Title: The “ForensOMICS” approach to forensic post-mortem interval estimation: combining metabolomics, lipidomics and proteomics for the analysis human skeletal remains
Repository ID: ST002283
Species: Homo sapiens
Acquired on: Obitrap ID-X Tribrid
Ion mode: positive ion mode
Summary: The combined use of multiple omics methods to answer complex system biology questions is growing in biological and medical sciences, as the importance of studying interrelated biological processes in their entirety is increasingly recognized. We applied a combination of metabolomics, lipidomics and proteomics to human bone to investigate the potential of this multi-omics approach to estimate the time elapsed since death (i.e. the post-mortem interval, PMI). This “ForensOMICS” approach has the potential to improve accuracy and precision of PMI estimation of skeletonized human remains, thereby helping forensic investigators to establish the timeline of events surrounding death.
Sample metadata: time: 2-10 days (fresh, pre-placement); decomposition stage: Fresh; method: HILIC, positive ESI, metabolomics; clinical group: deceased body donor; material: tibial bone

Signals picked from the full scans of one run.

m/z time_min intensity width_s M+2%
285.1302 2.34 5.4e5 5 -
290.2472 2.36 7.5e5 4 -
696.1489 2.36 6.1e5 6 -
695.1459 2.37 1.8e6 6 -
656.4515 2.37 1.6e6 6 -
671.1270 2.37 1.3e6 6 -
709.8213 2.37 1.2e6 7 -
976.1621 2.37 7.6e5 6 -
997.6735 2.37 4.6e5 6 -
200.2369 2.39 1.2e6 4 -
685.8022 2.39 6.9e5 6 -
230.2473 2.39 5.2e5 4 -
724.4969 2.40 7.4e5 6 -
700.4776 2.43 7.0e5 5 -
715.1528 2.43 5.3e5 5 -
739.1721 2.43 4.2e5 5 -
130.1586 2.46 1.0e6 15 -
308.2212 2.47 6.5e5 4 -
296.1696 2.49 6.2e5 3 -
659.4802 2.53 1.3e6 10 -
637.4671 2.53 1.2e6 11 -
593.4410 2.53 1.0e6 18 -
549.4149 2.53 8.3e5 13 -
571.4277 2.53 8.2e5 26 -
615.9555 2.53 7.3e5 13 -
601.4384 2.53 6.7e5 13 -
579.4251 2.53 6.1e5 8 -
527.4017 2.53 6.0e5 25 -
557.4119 2.53 4.5e5 23 -
682.4962 2.53 4.5e5 9 -
505.3890 2.53 4.3e5 13 -
243.0825 2.59 1.3e6 2 -
980.1704 2.59 1.0e6 2 85
690.0292 2.59 5.9e5 3 -
161.1103 2.59 5.4e5 2 -
390.2849 2.59 5.2e5 3 -
634.0868 2.59 5.1e5 5 -
271.1646 2.60 6.1e5 3 -
501.0143 2.60 5.2e5 2 -
284.1597 2.60 4.9e5 5 -
371.1600 2.61 5.7e5 2 -
351.2160 2.61 5.2e5 3 -
256.1649 2.61 4.9e5 3 -
293.1600 2.61 4.7e5 3 -
227.1384 2.61 4.7e5 3 -
245.1125 2.61 4.5e5 3 -
432.2796 2.61 5.6e6 5 -
476.3056 2.61 4.9e6 5 -
334.2368 2.61 1.5e6 2 -
328.2321 2.61 1.4e6 2 -
284.2059 2.61 1.2e6 3 -
393.2094 2.61 9.6e5 3 -
372.2589 2.61 9.1e5 2 -
186.1119 2.61 8.9e5 3 -
402.3572 2.61 8.5e5 3 -
349.1829 2.61 8.3e5 4 -
437.2352 2.61 8.0e5 2 -
286.1390 2.61 7.7e5 4 -
385.3787 2.61 7.3e5 3 -
305.1563 2.61 7.2e5 4 -
325.2265 2.61 6.6e5 2 -
415.2540 2.61 6.4e5 3 -
416.2849 2.61 6.4e5 2 -
219.1737 2.61 6.2e5 3 -
581.1489 2.61 6.2e5 3 -
460.3114 2.61 6.0e5 2 -
293.2103 2.61 5.8e5 3 -
430.3884 2.61 5.7e5 2 -
335.1705 2.61 4.9e5 3 -
144.9817 2.61 4.8e5 7 -
211.1435 2.61 4.8e5 3 -
481.2609 2.61 4.5e5 2 -
312.1909 2.61 4.2e5 3 -
388.2539 2.62 6.0e6 5 -
344.2273 2.62 4.6e6 4 -
283.1744 2.62 3.9e6 4 5
520.3314 2.62 3.4e6 5 -
327.2006 2.62 2.2e6 4 -
371.2274 2.62 9.1e5 4 -
240.1798 2.62 8.5e5 5 -
408.1683 2.62 7.1e5 5 -
239.1483 2.63 8.0e6 4 -
300.2009 2.63 1.9e6 4 -
133.0855 2.63 1.6e6 3 -
256.1747 2.63 4.9e5 3 -
195.1222 2.64 1.8e7 3 -
564.3575 2.64 1.8e6 5 -
608.3837 2.64 1.3e6 5 7
177.1116 2.64 6.9e5 3 -
217.1041 2.65 1.7e6 4 -
160.1692 2.65 1.3e6 3 -
213.1228 2.65 1.1e6 3 -
652.4098 2.65 1.1e6 4 -
308.2212 2.65 9.7e5 3 -
157.1695 2.65 8.2e5 3 -
530.1826 2.65 7.5e5 4 57
261.1302 2.65 5.8e5 4 -
139.1352 2.65 5.6e5 5 -
696.4359 2.66 9.0e5 4 7
401.2616 2.66 6.7e5 3 -
594.1445 2.66 6.3e5 4 56
740.4622 2.66 6.1e5 3 -
146.0596 2.66 5.0e5 3 -
784.4880 2.66 4.4e5 3 -
130.1587 2.67 5.9e6 3 -
423.2746 2.67 9.8e5 3 -
445.2876 2.67 8.2e5 5 -
467.3004 2.68 9.0e5 5 -
126.0546 2.68 7.4e5 17 -
264.1312 2.69 8.1e5 4 -
225.1228 2.69 6.9e5 4 -
197.1279 2.69 6.7e5 4 -
173.0780 2.71 2.6e6 4 -
151.0961 2.71 2.0e6 4 -
188.2004 2.71 4.6e5 4 -
555.3524 2.72 2.0e6 5 -
533.3394 2.72 1.7e6 4 -
511.3264 2.72 1.6e6 4 -
489.3137 2.72 1.2e6 4 -
577.3655 2.75 1.8e6 5 -
212.1177 2.75 6.4e5 4 -
689.4902 2.75 6.0e5 13 -
330.1652 2.75 4.8e5 4 -
599.3786 2.77 2.3e6 4 -
615.4536 2.77 1.1e6 11 -
220.0963 2.77 9.7e5 4 -
726.0209 2.77 7.2e5 13 -
527.4016 2.77 6.4e5 10 -
643.4047 2.78 4.1e6 3 -
665.4180 2.78 3.3e6 5 -
621.3915 2.78 3.3e6 3 -
637.4668 2.78 1.4e6 12 -
681.4927 2.78 1.1e6 13 -
593.4408 2.78 1.1e6 10 -
703.5060 2.78 1.0e6 11 -
747.5321 2.78 9.2e5 14 -
341.2795 2.78 7.6e5 4 -
173.4606 2.78 7.3e5 3 -
257.1490 2.78 6.9e5 6 -
667.4774 2.78 6.5e5 7 -
579.4249 2.78 6.2e5 7 -
557.4119 2.78 5.6e5 7 -
791.5581 2.78 5.4e5 7 -
571.9292 2.78 5.2e5 14 -
549.9165 2.78 4.9e5 7 -
712.0054 2.78 4.7e5 7 -
238.1157 2.78 4.6e5 4 -
689.9920 2.78 4.4e5 7 -
199.1073 2.78 4.2e5 5 -
227.1749 2.79 5.0e5 4 -
687.4305 2.81 2.1e6 6 -
464.2987 2.81 6.7e5 5 -
206.1382 2.82 2.2e6 4 -
121.0393 2.84 1.8e7 4 -
139.0498 2.84 8.3e6 4 -
709.4436 2.84 2.1e6 5 -
478.9741 2.84 1.1e6 5 -
731.4567 2.85 2.4e6 4 -
753.4694 2.85 2.1e6 4 -
508.3244 2.85 2.1e6 6 -
493.6493 2.85 1.9e6 4 -
522.9998 2.85 1.8e6 6 -
775.4825 2.85 1.6e6 6 -
228.1336 2.85 8.9e5 5 -
256.1536 2.85 7.3e5 4 -
244.1901 2.85 6.1e5 7 -
253.0788 2.90 2.4e6 3 -
231.0969 2.90 2.2e6 3 -
567.0259 2.90 1.9e6 5 -
537.6751 2.90 1.8e6 6 -
552.3505 2.90 1.8e6 5 -
581.7013 2.90 1.4e6 5 -
797.4956 2.90 1.3e6 6 -
819.5087 2.90 1.1e6 5 -
841.5216 2.90 1.1e6 3 -
863.5349 2.90 6.9e5 5 -
172.0964 2.90 4.6e5 5 -
596.3767 2.93 8.4e5 6 -
611.0520 2.93 6.7e5 6 -
885.5482 2.93 4.7e5 5 -
124.0389 2.94 8.9e5 4 -
220.1174 2.94 6.7e5 4 -
155.0811 2.96 4.8e5 4 -
625.7274 2.97 4.8e5 6 -
225.1228 3.00 5.3e5 5 -
242.1493 3.00 5.0e5 4 -
197.1279 3.00 4.5e5 5 -
145.0967 3.03 7.2e6 4 -
127.0862 3.03 1.0e6 4 -
103.0862 3.03 8.0e5 4 -
243.1696 3.05 4.5e5 4 -
156.1127 3.05 4.2e5 4 -
154.0971 3.09 1.2e6 4 -
211.1072 3.09 1.2e6 5 -
325.1862 3.09 6.7e5 5 -
270.1441 3.10 5.1e5 6 -
300.1546 3.10 4.4e5 5 -
485.2597 3.11 3.5e6 4 4
507.2412 3.11 1.4e6 4 4
274.1543 3.11 7.5e5 4 -
